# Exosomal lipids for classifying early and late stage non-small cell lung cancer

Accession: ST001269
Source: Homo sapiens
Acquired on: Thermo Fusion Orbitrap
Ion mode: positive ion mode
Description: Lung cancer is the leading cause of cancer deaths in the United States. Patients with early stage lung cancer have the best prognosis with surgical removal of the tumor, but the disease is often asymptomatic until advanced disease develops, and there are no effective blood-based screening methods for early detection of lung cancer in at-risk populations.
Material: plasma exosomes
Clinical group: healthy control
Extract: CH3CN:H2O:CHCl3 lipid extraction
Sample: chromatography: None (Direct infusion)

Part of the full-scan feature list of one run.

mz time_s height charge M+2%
350.136 206 7.4e4 - -
395.890 206 6.9e4 - -
311.929 206 6.0e4 - -
270.147 206 5.8e4 - -
546.863 206 5.6e4 - -
489.314 206 5.0e4 - -
467.301 206 5.0e4 - -
277.216 206 4.2e4 - -
376.298 211 8.3e5 1 -
429.240 211 4.3e5 1 -
353.209 211 1.2e5 - -
298.178 211 1.1e5 - -
683.814 211 6.6e4 - -
349.178 211 6.4e4 - -
897.729 211 6.1e4 - -
242.115 211 5.9e4 - -
242.211 211 5.1e4 - -
568.425 211 4.3e4 - -
701.410 216 5.6e5 1 10
424.282 216 2.9e5 - -
590.392 216 1.8e5 - -
876.801 216 1.7e5 - -
902.817 216 1.1e5 - -
850.728 216 8.1e4 - -
394.874 216 6.8e4 - -
379.917 216 6.4e4 - -
796.525 216 6.0e4 - -
789.020 216 4.7e4 - -
700.466 216 4.5e4 - -
824.557 216 4.3e4 - -
664.551 216 4.1e4 - -
356.069 216 3.7e4 - -
374.282 216 3.2e4 - -
599.853 222 1.1e5 - -
515.891 222 1.1e5 - -
583.879 222 1.0e5 - -
462.862 222 9.6e4 - -
894.703 222 6.3e4 - -
621.020 222 4.5e4 - -
822.482 222 4.1e4 - -
744.994 222 4.0e4 - -
1216.750 222 3.9e4 - -
447.904 227 1.3e5 - -
517.015 227 6.6e4 - -
693.789 227 5.4e4 - -
378.296 233 5.8e4 - -
719.854 233 5.6e4 - -
737.480 233 5.3e4 - -
537.169 233 4.9e4 - -
1213.421 233 4.1e4 - -
651.866 238 7.4e4 - -
511.328 243 6.4e4 - -
1213.518 243 4.7e4 - -
259.190 243 4.3e4 - -
835.604 243 4.0e4 - -
846.755 243 4.0e4 - -
538.539 243 3.8e4 - -
690.567 249 7.9e4 - -
393.300 249 4.9e4 - -
590.889 249 3.6e4 - -
221.181 249 3.6e4 - -
1196.824 249 3.6e4 - -
530.849 254 8.1e4 - -
896.770 254 4.4e4 - -
446.888 260 3.4e5 - -
556.863 260 4.1e4 - -
598.837 265 1.0e5 - -
692.834 265 4.5e4 - -
266.152 265 3.8e4 - -
462.147 270 6.5e5 1 18
650.850 270 2.8e5 - -
463.146 270 2.2e5 - -
666.824 270 7.8e4 - -
922.800 270 5.5e4 - -
766.504 270 4.6e4 - -
433.331 270 3.8e4 - -
445.120 276 3.2e5 1 20
734.811 276 7.0e4 - -
923.747 276 5.8e4 - -
214.180 276 4.3e4 - -
788.672 276 4.2e4 - -
537.169 276 4.1e4 - -
386.326 276 3.8e4 - -
590.392 281 1.8e5 - -
547.035 281 5.4e4 - -
590.401 281 4.7e4 - -
678.955 281 4.6e4 - -
518.317 281 4.5e4 - -
739.651 281 4.4e4 - -
492.884 281 4.1e4 - -
611.184 281 4.0e4 - -
687.548 286 1.1e6 1 7
876.802 286 2.3e5 - -
711.548 286 1.8e5 1 -
902.817 286 1.2e5 - -
895.715 286 1.2e5 1 -
921.731 286 8.3e4 1 -
722.471 286 6.4e4 - -
737.480 286 5.9e4 - -
502.837 286 5.4e4 - -
